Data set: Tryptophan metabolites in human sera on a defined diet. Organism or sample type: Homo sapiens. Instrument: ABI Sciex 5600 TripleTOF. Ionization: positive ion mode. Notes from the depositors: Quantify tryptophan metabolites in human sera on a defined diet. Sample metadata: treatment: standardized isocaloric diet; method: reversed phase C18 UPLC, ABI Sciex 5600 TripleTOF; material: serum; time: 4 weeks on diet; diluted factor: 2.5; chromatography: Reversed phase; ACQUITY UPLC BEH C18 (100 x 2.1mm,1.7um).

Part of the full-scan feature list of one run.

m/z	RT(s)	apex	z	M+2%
295.184	754	3.3e2	-	-
351.222	754	3.2e2	-	-
155.121	754	3.2e2	-	-
336.167	754	3.2e2	-	-
205.180	754	3.1e2	-	-
163.164	754	2.8e2	-	-
95.093	754	2.5e2	-	-
185.132	754	2.4e2	-	-
117.970	754	2.1e2	-	-
123.092	754	1.9e2	-	-
213.133	754	1.9e2	-	-
119.095	754	1.9e2	-	-
188.074	754	1.8e2	-	-
140.081	754	1.5e2	-	-
281.204	757	7.7e2	-	-
193.142	757	4.0e2	-	-
276.261	757	3.9e2	-	-
147.130	757	2.9e2	-	-
200.185	757	2.2e2	-	-
70.996	757	1.3e2	-	-
179.123	759	7.7e2	-	-
80.055	759	5.8e2	-	-
136.125	759	4.6e2	-	-
337.203	759	4.0e2	-	-
269.204	759	3.6e2	-	-
69.998	759	3.0e2	-	-
153.105	759	2.7e2	-	-
84.003	759	2.6e2	-	-
94.073	759	1.4e2	-	-
249.211	761	6.1e2	-	-
319.226	761	4.1e2	-	-
271.290	761	1.3e2	-	-
280.266	761	1.3e2	-	-
53.016	764	3.7e2	-	-
441.299	764	1.9e2	-	-
327.252	764	1.2e2	-	-
343.324	766	6.8e2	-	-
184.092	766	6.7e2	-	-
271.220	766	6.2e2	-	-
124.098	766	4.8e2	-	-
